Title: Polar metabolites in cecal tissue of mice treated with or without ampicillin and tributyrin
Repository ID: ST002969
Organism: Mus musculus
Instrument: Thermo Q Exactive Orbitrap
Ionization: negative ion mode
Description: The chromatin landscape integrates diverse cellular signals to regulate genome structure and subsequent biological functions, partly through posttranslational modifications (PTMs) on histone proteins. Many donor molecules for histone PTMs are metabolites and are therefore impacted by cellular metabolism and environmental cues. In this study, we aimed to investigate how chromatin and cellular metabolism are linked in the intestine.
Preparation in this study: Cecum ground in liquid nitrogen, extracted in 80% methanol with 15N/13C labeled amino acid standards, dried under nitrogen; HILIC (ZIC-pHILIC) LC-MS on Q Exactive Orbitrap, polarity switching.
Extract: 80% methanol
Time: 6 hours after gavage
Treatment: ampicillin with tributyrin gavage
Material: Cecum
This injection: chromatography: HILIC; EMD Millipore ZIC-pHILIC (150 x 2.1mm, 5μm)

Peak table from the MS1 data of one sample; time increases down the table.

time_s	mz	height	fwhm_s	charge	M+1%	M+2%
1216	164.959	1.2e5	20	-	-	-
1217	101.025	1.8e5	360	-	-	-
1219	118.051	7.1e4	369	-	-	-
1219	127.015	6.0e4	60	-	-	-
1223	111.009	6.0e4	22	-	-	-
1229	106.041	2.4e5	14	-	-	-
1229	107.036	9.0e4	8	-	-	-
1229	114.934	8.7e4	67	-	-	-
1229	72.995	6.9e4	8	-	-	-
1229	134.895	6.3e4	115	-	-	-
1229	118.927	5.0e4	119	-	-	-
1233	103.999	1.2e5	179	-	-	-
1237	143.916	1.3e5	64	-	-	-
1237	195.906	8.6e4	107	-	-	-
1237	234.924	5.2e4	298	-	-	-
1241	117.929	1.9e5	139	-	-	-
1243	111.009	5.6e4	32	-	-	-
1251	112.052	1.5e5	44	-	-	-
1251	72.996	6.4e4	8	-	-	-
1251	146.046	4.4e4	479	-	-	-
1257	172.958	6.0e4	355	-	-	-
1263	116.035	8.8e4	495	-	-	-
1265	60.977	4.3e4	12	-	-	-
1277	84.009	3.5e5	382	-	-	-
1279	164.957	1.8e5	318	-	-	-
1279	126.031	1.4e5	42	-	-	-
1279	94.981	1.1e5	242	-	-	-
1281	111.009	4.7e4	12	-	-	-
1283	72.996	7.2e4	52	-	-	-
1285	98.025	1.0e5	245	-	-	-
1291	115.040	8.3e4	40	-	-	-
1293	72.996	7.1e4	6	-	-	-
1301	107.036	5.1e4	22	-	-	-
1303	111.009	4.4e4	16	-	-	-
1305	112.937	1.2e5	20	-	-	-
1311	72.996	6.9e4	12	-	-	-
1313	106.041	1.5e5	12	-	-	-
1317	127.015	6.3e4	177	-	-	-
1319	143.916	8.0e4	60	-	-	-
1319	96.960	5.8e4	460	-	-	-
